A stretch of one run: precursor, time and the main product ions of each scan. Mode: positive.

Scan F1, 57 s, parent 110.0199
m/z 96.0075|100 87.0036|54 105.0146|16 95.0116|15 86.0071|10 90.9477|8 92.9027|8 97.0093|7 97.0243|6

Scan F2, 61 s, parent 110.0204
m/z 96.0091|100 87.0060|63 97.0271|21 106.0144|20 105.0131|19 99.9474|14

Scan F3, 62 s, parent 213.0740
m/z 213.0749|100 195.1193|81 84.9600|72 125.9875|57 133.0820|39 197.1377|33 149.9401|27 183.9183|27 143.9928|23 93.9742|22 167.1788|22 167.9493|22 180.0210|22 157.9881|17 158.9903|15 120.9782|11

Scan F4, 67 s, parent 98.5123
m/z 96.0100|100 87.0057|32 95.0117|25 77.9955|12 88.0256|11 91.9479|7

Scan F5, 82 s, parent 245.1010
m/z 245.0979|100 200.0028|13 239.9226|12 173.0147|11 102.0888|11 183.1788|11 117.0727|10 150.0037|10 175.0026|10 202.9763|8 131.9741|7

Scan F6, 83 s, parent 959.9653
m/z 957.9962|100 754.3187|48 125.0310|21 846.9562|16 648.6545|14 827.7536|14 883.6143|14 821.7641|14 240.0334|13 433.5287|13 950.4916|13 508.9437|12 750.1849|12 247.9238|12 373.9296|12 276.8864|11 359.9462|11 717.8920|11 628.0433|11 845.3118|11 756.7841|10 669.6543|10 922.0115|9 523.9402|9 816.3640|9 867.6960|9 828.9176|8 489.9298|7

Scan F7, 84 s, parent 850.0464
m/z 808.0005|100 675.9863|17 850.0483|17 808.9901|14 452.9395|9 247.9323|8 471.9659|8 246.9218|7 324.9322|6 563.9686|6 245.9370|5 234.9615|5 431.9400|5 543.9519|5 359.9514|5 451.9572|5 175.9875|4 256.9686|4 355.1222|4 694.9949|4 693.9809|4 695.9871|4 486.2330|4 583.9855|4 229.9200|3 790.9932|3 227.9311|3 162.9600|3

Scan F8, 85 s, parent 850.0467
m/z 808.0033|100 245.9357|22 809.0049|19 675.9801|12 563.9769|8 337.9425|8 850.0591|6 254.9710|5 433.9483|5 247.9287|5 175.9886|5 241.9400|4 299.9293|4 227.9247|4 319.9347|4 655.9814|4 320.9242|4 154.9992|4 636.8389|4 346.9862|3 149.1472|3 248.9178|3 153.0781|3 636.1708|3 257.9658|3 648.1718|3 183.9534|3

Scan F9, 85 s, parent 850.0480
m/z 808.0018|100 808.9985|24 675.9866|12 246.9251|10 850.0491|8 319.9412|7 563.9713|7 655.9737|6 243.9449|5 359.9453|5 245.9049|4 564.9525|4 695.9814|4 202.9815|3 147.9529|3 248.9089|3 543.9626|3 224.0192|3 523.9638|3 810.0148|3 317.9417|3 543.9313|3

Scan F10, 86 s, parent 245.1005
m/z 245.0991|100 214.9364|13 167.0234|12 145.0144|11 162.9969|10 85.1019|9 168.1484|9 214.9948|9 185.1131|8 190.9126|8 223.0042|6 132.9544|5 145.0375|5

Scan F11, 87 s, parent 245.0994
m/z 245.1000|100 109.0816|15 129.0701|14 144.0459|14 226.9975|14 195.9857|14 98.9797|13 235.0871|12 226.2192|11 144.9568|10 223.1453|6

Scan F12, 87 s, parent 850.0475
m/z 808.0001|100 808.9930|17 675.9796|11 227.9253|10 246.9247|10 655.9669|10 245.9357|9 244.9182|7 267.9959|7 564.9846|7 563.9628|6 175.9893|5 543.9620|5 237.9429|5 583.9729|5 340.0057|5 807.9021|5 236.9590|4 635.9676|4 243.9374|4 808.3728|4 809.9465|4 168.9482|4 619.8326|4 715.2578|4 429.9616|4 254.9692|3 340.9278|3

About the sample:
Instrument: maXis
Run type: blank
Method: RP C18 LC-MS/MS positive, maXis qTOF
Project: AMG 500 antibiotics 09222016
Keywords: Fecal, American Gut, antibiotic
